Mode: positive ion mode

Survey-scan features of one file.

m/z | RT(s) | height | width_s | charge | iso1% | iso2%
561.402 | 752 | 1.9e1 | 3 | - | - | -
140.947 | 752 | 1.4e1 | 6 | - | - | -
130.965 | 753 | 1.5e1 | 5 | - | - | -
117.957 | 753 | 1.5e1 | 21 | - | - | -
468.377 | 753 | 1.4e1 | 7 | - | - | -
473.341 | 754 | 3.9e1 | 4 | - | - | -
111.517 | 754 | 3.6e1 | 13 | - | - | -
113.014 | 754 | 1.8e1 | 5 | - | - | -
283.222 | 754 | 1.3e1 | 3 | - | - | -
115.963 | 756 | 3.4e1 | 44 | - | - | -
113.961 | 756 | 3.7e1 | 15 | - | - | -
522.345 | 757 | 4.3e1 | 5 | - | - | -
149.023 | 757 | 2.4e1 | 11 | - | - | -
561.389 | 757 | 1.8e1 | 7 | - | - | -
518.356 | 757 | 1.5e1 | 4 | - | - | -
110.015 | 758 | 3.2e1 | 7 | - | - | -
128.950 | 758 | 1.8e1 | 5 | - | - | -
110.017 | 759 | 2.5e1 | 3 | - | - | -
154.972 | 759 | 2.4e1 | 2 | - | - | -
366.363 | 760 | 3.0e1 | 8 | - | - | -
137.962 | 760 | 1.3e1 | 10 | - | - | -
143.962 | 761 | 4.2e1 | 4 | - | - | -
112.515 | 761 | 2.7e1 | 16 | - | - | -
512.408 | 761 | 2.2e1 | 3 | - | - | -
430.325 | 761 | 2.4e1 | 3 | - | - | -
158.963 | 762 | 4.3e1 | 5 | - | - | -
113.014 | 762 | 2.4e1 | 4 | - | - | -
130.963 | 762 | 1.8e1 | 3 | - | - | -
140.990 | 763 | 3.5e1 | 16 | - | - | -
301.141 | 763 | 2.5e1 | 7 | - | - | -
474.345 | 763 | 2.4e1 | 5 | - | - | -
430.313 | 763 | 2.2e1 | 7 | - | - | -
113.011 | 763 | 3.4e1 | 12 | - | - | -
512.412 | 764 | 1.9e1 | 8 | - | - | -
474.336 | 764 | 1.9e1 | 4 | - | - | -
110.014 | 764 | 2.6e1 | 6 | - | - | -
157.080 | 764 | 2.5e1 | 3 | - | - | -
100.007 | 764 | 1.8e1 | 7 | - | - | -
143.956 | 765 | 5.1e1 | 5 | - | - | -
101.068 | 766 | 1.5e1 | 18 | - | - | -
473.338 | 766 | 6.0e1 | 8 | - | - | -
509.281 | 766 | 2.1e1 | 7 | - | - | -
108.956 | 766 | 1.2e1 | 4 | - | - | -
113.962 | 767 | 3.9e1 | 30 | - | - | -
158.958 | 767 | 4.0e1 | 10 | - | - | -
243.883 | 767 | 2.3e1 | 10 | - | - | -
145.946 | 767 | 2.1e1 | 3 | - | - | -
165.984 | 767 | 2.1e1 | 4 | - | - | -
125.963 | 767 | 1.3e1 | 5 | - | - | -
154.969 | 768 | 2.4e1 | 3 | - | - | -
366.360 | 768 | 2.0e1 | 10 | - | - | -
241.882 | 768 | 3.3e1 | 6 | - | - | -
137.958 | 769 | 1.4e1 | 4 | - | - | -
130.962 | 769 | 1.2e1 | 8 | - | - | -
143.960 | 770 | 5.2e1 | 9 | - | - | -
184.984 | 770 | 5.0e1 | 10 | - | - | -
142.987 | 771 | 1.8e1 | 3 | - | - | -
101.068 | 771 | 1.3e1 | 6 | - | - | -
145.951 | 771 | 2.5e1 | 6 | - | - | -
386.290 | 772 | 1.7e1 | 7 | - | - | -
363.300 | 772 | 2.2e1 | 6 | - | - | -
338.270 | 774 | 2.0e1 | 6 | - | - | -
158.961 | 774 | 4.2e1 | 4 | - | - | -
182.961 | 774 | 4.2e1 | 15 | - | - | -
110.016 | 774 | 3.4e1 | 16 | - | - | -
245.881 | 775 | 1.4e1 | 5 | - | - | -
182.967 | 776 | 4.0e1 | 4 | - | - | -
243.878 | 776 | 2.1e1 | 6 | - | - | -
142.990 | 776 | 1.6e1 | 4 | - | - | -
159.966 | 776 | 1.2e1 | 3 | - | - | -
158.958 | 777 | 3.4e1 | 3 | - | - | -
165.981 | 777 | 2.3e1 | 4 | - | - | -
407.331 | 777 | 1.6e1 | 5 | - | - | -
301.136 | 777 | 1.2e1 | 5 | - | - | -
385.285 | 778 | 6.4e1 | 11 | - | - | -
139.988 | 778 | 5.2e1 | 4 | - | - | -
531.261 | 778 | 3.0e1 | 8 | - | - | -
154.967 | 779 | 2.4e1 | 3 | - | - | -
182.959 | 780 | 3.6e1 | 4 | - | - | -
137.964 | 780 | 1.7e1 | 6 | - | - | -
128.950 | 781 | 1.8e1 | 7 | - | - | -
366.361 | 781 | 1.6e1 | 4 | - | - | -
115.961 | 782 | 2.9e1 | 8 | - | - | -
223.983 | 782 | 2.4e1 | 7 | - | - | -
186.971 | 782 | 3.4e1 | 7 | - | - | -
101.070 | 783 | 1.4e1 | 6 | - | - | -
158.962 | 784 | 2.9e1 | 3 | - | - | -
337.270 | 784 | 7.1e1 | 31 | - | - | -
284.901 | 785 | 1.4e1 | 5 | - | - | -
101.066 | 785 | 1.3e1 | 7 | - | - | -
341.261 | 786 | 4.6e1 | 6 | - | - | -
341.261 | 787 | 4.6e1 | 6 | - | - | -
113.013 | 788 | 2.6e1 | 30 | - | - | -
157.079 | 788 | 1.7e1 | 4 | - | - | -
145.948 | 789 | 2.9e1 | 6 | - | - | -
137.960 | 789 | 1.4e1 | 5 | - | - | -
125.968 | 789 | 1.4e1 | 3 | - | - | -
341.256 | 789 | 3.6e1 | 5 | - | - | -
223.982 | 789 | 2.7e1 | 5 | - | - | -
140.996 | 790 | 3.6e1 | 7 | - | - | -
100.011 | 791 | 2.3e1 | 14 | - | - | -
157.082 | 791 | 1.9e1 | 6 | - | - | -
138.973 | 791 | 1.9e1 | 8 | - | - | -
158.959 | 793 | 3.8e1 | 5 | - | - | -
115.963 | 793 | 2.6e1 | 9 | - | - | -
531.380 | 793 | 2.3e1 | 11 | - | - | -
526.418 | 793 | 1.3e1 | 3 | - | - | -
101.006 | 793 | 1.2e1 | 11 | - | - | -
243.877 | 793 | 3.0e1 | 6 | - | - | -
385.287 | 793 | 1.7e1 | 8 | - | - | -
223.986 | 794 | 2.4e1 | 3 | - | - | -
101.066 | 794 | 2.1e1 | 9 | - | - | -
112.513 | 795 | 3.2e1 | 24 | - | - | -
241.883 | 795 | 2.6e1 | 6 | - | - | -
140.950 | 795 | 2.2e1 | 7 | - | - | -
144.981 | 795 | 1.4e1 | 7 | - | - | -
340.352 | 796 | 4.3e1 | 13 | - | - | -
154.964 | 796 | 2.5e1 | 4 | - | - | -
338.269 | 797 | 1.4e1 | 4 | - | - | -
138.977 | 797 | 1.4e1 | 3 | - | - | -
435.238 | 797 | 1.2e1 | 3 | - | - | -
137.964 | 798 | 1.5e1 | 5 | - | - | -
337.270 | 799 | 5.3e1 | 11 | - | - | -
128.953 | 799 | 1.2e1 | 2 | - | - | -
142.994 | 799 | 1.4e1 | 8 | - | - | -
112.517 | 800 | 2.5e1 | 5 | - | - | -
165.983 | 800 | 2.0e1 | 18 | - | - | -
157.083 | 800 | 2.0e1 | 4 | - | - | -
338.283 | 800 | 1.7e1 | 5 | - | - | -
302.978 | 801 | 1.5e1 | 4 | - | - | -
117.959 | 801 | 1.3e1 | 2 | - | - | -
125.964 | 801 | 1.5e1 | 4 | - | - | -
101.068 | 802 | 1.6e1 | 10 | - | - | -
143.068 | 802 | 1.2e1 | 10 | - | - | -
541.173 | 802 | 1.7e1 | 6 | - | - | -
313.899 | 802 | 1.3e1 | 5 | - | - | -
270.092 | 803 | 1.8e1 | 4 | - | - | -
578.171 | 803 | 1.1e1 | 5 | - | - | -
111.977 | 804 | 1.6e1 | 4 | - | - | -
142.987 | 804 | 1.5e1 | 3 | - | - | -
506.252 | 804 | 3.0e1 | 8 | - | - | -
465.253 | 805 | 6.6e1 | 21 | - | - | -
487.350 | 805 | 3.2e1 | 4 | - | - | -
466.265 | 805 | 1.7e1 | 5 | - | - | -
447.242 | 806 | 4.6e1 | 13 | - | - | -
154.963 | 806 | 2.0e1 | 9 | - | - | -
113.011 | 807 | 3.2e1 | 8 | - | - | -
243.880 | 807 | 3.7e1 | 10 | - | - | -
337.263 | 807 | 3.6e1 | 6 | - | - | -
145.954 | 807 | 2.4e1 | 5 | - | - | -
487.344 | 808 | 3.7e1 | 5 | 1 | 49 | -
100.010 | 808 | 1.8e1 | 10 | - | - | -
108.016 | 808 | 1.2e1 | 4 | - | - | -
312.252 | 809 | 4.1e1 | 8 | - | - | -
158.958 | 809 | 2.8e1 | 5 | - | - | -
531.370 | 809 | 1.3e1 | 7 | - | - | -
312.258 | 810 | 3.8e1 | 8 | - | - | -
115.964 | 810 | 3.0e1 | 7 | - | - | -
128.951 | 810 | 1.5e1 | 8 | - | - | -
448.225 | 810 | 1.5e1 | 5 | - | - | -
539.176 | 811 | 3.5e1 | 9 | - | - | -
100.009 | 811 | 2.1e1 | 13 | - | - | -
506.240 | 811 | 2.7e1 | 6 | - | - | -
111.517 | 812 | 5.0e1 | 55 | - | - | -
290.601 | 812 | 1.5e1 | 3 | - | - | -
140.991 | 812 | 3.8e1 | 11 | - | - | -
157.079 | 812 | 2.2e1 | 8 | - | - | -
578.176 | 813 | 1.2e1 | 8 | - | - | -
110.016 | 813 | 2.6e1 | 24 | - | - | -
144.982 | 814 | 1.3e1 | 6 | - | - | -
447.246 | 814 | 4.7e1 | 11 | - | - | -
140.995 | 814 | 4.0e1 | 4 | - | - | -
537.170 | 814 | 1.6e1 | 6 | - | - | -
117.957 | 815 | 1.6e1 | 4 | - | - | -
113.015 | 815 | 2.5e1 | 7 | - | - | -
399.295 | 815 | 1.3e1 | 4 | - | - | -
112.514 | 816 | 3.0e1 | 13 | - | - | -
115.963 | 816 | 2.8e1 | 21 | - | - | -
270.092 | 817 | 2.2e1 | 12 | - | - | -
223.982 | 818 | 2.6e1 | 3 | - | - | -
140.989 | 818 | 3.4e1 | 5 | - | - | -
101.070 | 818 | 2.1e1 | 11 | - | - | -
165.986 | 818 | 2.0e1 | 4 | - | - | -
245.876 | 818 | 1.9e1 | 7 | - | - | -
483.261 | 819 | 2.1e1 | 8 | - | - | -
417.228 | 819 | 1.6e1 | 11 | - | - | -
312.253 | 820 | 3.2e1 | 6 | - | - | -
284.913 | 821 | 1.9e1 | 4 | - | - | -
145.952 | 821 | 2.8e1 | 12 | - | - | -
144.965 | 822 | 1.3e1 | 4 | - | - | -
466.251 | 822 | 1.5e1 | 3 | - | - | -
312.259 | 823 | 3.4e1 | 5 | - | - | -
157.081 | 823 | 2.6e1 | 16 | - | - | -
465.249 | 824 | 5.5e1 | 6 | - | - | -
140.992 | 824 | 4.7e1 | 12 | - | - | -
182.963 | 824 | 4.7e1 | 9 | - | - | -
113.014 | 825 | 3.4e1 | 5 | - | - | -
537.172 | 825 | 1.3e1 | 4 | - | - | -
256.906 | 825 | 1.1e1 | 6 | - | - | -
541.174 | 826 | 1.7e1 | 5 | - | - | -
